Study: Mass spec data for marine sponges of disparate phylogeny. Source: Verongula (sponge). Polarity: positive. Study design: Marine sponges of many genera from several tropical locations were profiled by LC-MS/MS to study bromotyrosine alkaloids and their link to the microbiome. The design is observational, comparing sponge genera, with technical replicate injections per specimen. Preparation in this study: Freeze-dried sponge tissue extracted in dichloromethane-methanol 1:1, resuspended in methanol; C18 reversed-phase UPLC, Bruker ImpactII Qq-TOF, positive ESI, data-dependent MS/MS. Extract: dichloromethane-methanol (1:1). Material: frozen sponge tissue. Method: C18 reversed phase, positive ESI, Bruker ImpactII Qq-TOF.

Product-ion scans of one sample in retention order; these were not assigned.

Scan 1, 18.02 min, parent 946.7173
peaks = [(117.0912,5),(658.4819,5),(679.4615,13),(946.7162,100)]

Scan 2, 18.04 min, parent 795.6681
peaks = [(104.1076,5),(115.0753,5),(117.0912,34),(175.1323,13),(184.0732,62),(233.1750,5),(451.1111,5),(483.1386,14),(483.3531,100),(484.3567,25),(505.3359,13),(778.6437,4),(793.4646,9)]

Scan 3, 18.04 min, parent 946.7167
peaks = [(117.0919,5),(658.4828,6),(679.4631,9),(946.7172,100)]

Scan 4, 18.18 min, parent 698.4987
peaks = [(111.0436,5),(119.0856,100),(120.0887,9),(129.0538,5),(653.4401,11),(654.4449,6),(698.4988,27)]

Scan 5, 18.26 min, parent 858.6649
peaks = [(184.0735,70),(185.0771,5),(542.3983,6),(563.3782,26),(856.7179,5),(858.6652,100)]

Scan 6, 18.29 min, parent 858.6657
peaks = [(117.0914,4),(184.0732,33),(541.3984,4),(542.3993,6),(543.4019,3),(563.3781,22),(564.3829,6),(856.7169,3),(858.6653,100)]

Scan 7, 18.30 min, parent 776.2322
peaks = [(73.0473,30),(147.0652,12),(149.0448,15),(184.0727,23),(204.0868,13),(207.0328,10),(223.0635,47),(225.0433,9),(266.9997,26),(281.0515,39),(285.0099,19),(297.0829,17),(299.0624,27),(341.0181,30),(355.0701,79),(356.0710,24),(357.0693,12),(359.0293,20),(371.1017,100),(372.1027,32),(373.1004,16),(429.0891,13),(445.1213,40),(446.1220,15),(447.1191,12),(503.1086,13),(519.1413,9),(776.2350,9)]

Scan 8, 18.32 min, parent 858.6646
peaks = [(117.0911,3),(184.0734,15),(541.3952,4),(542.3987,7),(543.4016,2),(563.3772,24),(564.3802,7),(565.3832,2),(858.6653,100)]

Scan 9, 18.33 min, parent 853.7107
peaks = [(99.0804,4),(115.0759,5),(117.0911,54),(118.0945,4),(175.1329,19),(184.0732,18),(233.1755,4),(541.3953,100),(542.3992,29),(543.4003,6),(563.3777,8),(836.6824,5),(849.6267,9),(850.6301,6)]

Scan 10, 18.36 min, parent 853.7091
peaks = [(99.0808,3),(115.0753,7),(117.0910,53),(118.0949,5),(157.1217,3),(175.1324,14),(184.0739,13),(233.1751,6),(291.2170,4),(541.3951,100),(542.3998,26),(543.3998,5),(563.3762,8),(836.6825,5),(849.6241,3),(853.7084,4)]

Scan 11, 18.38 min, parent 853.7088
peaks = [(99.0803,5),(115.0754,4),(117.0908,56),(118.0944,4),(157.1224,3),(175.1327,17),(184.0725,16),(233.1748,5),(541.3949,100),(542.3984,30),(543.3995,6),(563.3782,9),(564.3817,4),(836.6825,6),(837.6850,3),(853.7090,4)]

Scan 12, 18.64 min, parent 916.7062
peaks = [(599.4368,5),(600.4405,6),(621.4186,16),(622.4226,6),(913.5895,25),(914.5920,16),(916.7072,100)]

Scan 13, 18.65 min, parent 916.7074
peaks = [(117.0915,7),(599.4349,5),(600.4417,6),(621.4200,17),(622.4244,6),(913.5876,22),(914.5912,12),(916.7067,100)]

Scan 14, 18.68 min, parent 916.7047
peaks = [(117.0909,7),(599.4370,4),(600.4418,7),(621.4194,19),(622.4240,7),(913.5870,17),(914.5911,10),(916.7072,100)]

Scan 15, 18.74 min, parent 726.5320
peaks = [(111.0442,3),(119.0856,100),(120.0889,8),(129.0547,6),(133.0653,3),(135.0804,7),(681.4739,8),(682.4783,4),(726.5317,24)]

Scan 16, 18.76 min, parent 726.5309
peaks = [(91.0547,2),(111.0443,5),(119.0855,100),(120.0890,8),(129.0547,7),(135.0804,6),(681.4742,7),(682.4755,3),(726.5306,23)]

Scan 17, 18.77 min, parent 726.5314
peaks = [(91.0542,3),(111.0443,4),(119.0856,100),(120.0889,8),(129.0543,7),(135.0805,4),(681.4727,9),(682.4757,4),(726.5309,26)]

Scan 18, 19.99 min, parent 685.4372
peaks = [(685.4364,100)]

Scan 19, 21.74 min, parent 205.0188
peaks = [(90.0468,5),(91.0538,5),(118.0416,7),(119.0486,6),(168.9649,7),(170.9625,8),(196.9590,4),(197.9675,13),(199.9652,10),(205.0190,100)]

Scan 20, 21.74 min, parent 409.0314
peaks = [(86.0969,44),(87.1002,3),(224.9912,2),(226.9894,2),(407.0331,44),(409.0311,100)]

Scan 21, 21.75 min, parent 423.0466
peaks = [(86.0966,3),(224.9912,6),(226.9893,5),(421.0481,48),(423.0462,100)]

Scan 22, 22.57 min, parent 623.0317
peaks = [(393.9706,32),(477.9889,36),(540.0081,94),(558.0163,39),(623.0332,100)]

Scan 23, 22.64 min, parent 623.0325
peaks = [(475.9948,30),(477.9893,40),(540.0057,78),(558.0137,32),(623.0323,100)]

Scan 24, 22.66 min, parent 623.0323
peaks = [(393.9703,29),(477.9914,32),(540.0048,67),(558.0153,36),(623.0327,100)]

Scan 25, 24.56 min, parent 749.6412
peaks = [(115.0869,26),(116.0708,5),(184.0732,100),(185.0769,8),(749.6407,15)]

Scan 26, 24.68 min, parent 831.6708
peaks = [(126.0549,15),(138.0549,30),(144.0659,6),(168.0660,16),(184.0734,79),(185.0775,5),(186.0766,21),(204.0865,100),(205.0904,8),(369.3369,14),(628.5869,13)]

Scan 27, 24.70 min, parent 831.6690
peaks = [(126.0549,15),(138.0549,28),(144.0655,7),(168.0658,16),(184.0733,66),(186.0765,15),(204.0866,100),(205.0895,8),(282.2791,5),(369.3367,9),(628.5861,12),(629.5922,5)]

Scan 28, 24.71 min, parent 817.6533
peaks = [(126.0549,19),(138.0549,28),(144.0652,7),(168.0652,18),(184.0733,37),(186.0765,17),(204.0866,100),(205.0898,8),(612.5961,5),(614.5706,12),(615.5749,6)]

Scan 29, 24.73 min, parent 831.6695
peaks = [(126.0551,12),(138.0551,30),(144.0655,7),(168.0657,18),(184.0733,65),(185.0765,6),(186.0760,20),(204.0864,100),(205.0892,10),(369.3364,14),(628.5872,14),(629.5895,6)]

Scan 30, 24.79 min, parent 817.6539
peaks = [(126.0551,18),(138.0552,33),(144.0647,8),(168.0655,19),(184.0732,43),(186.0755,15),(204.0866,100),(205.0892,8),(612.5906,5),(614.5720,9),(615.5770,5)]
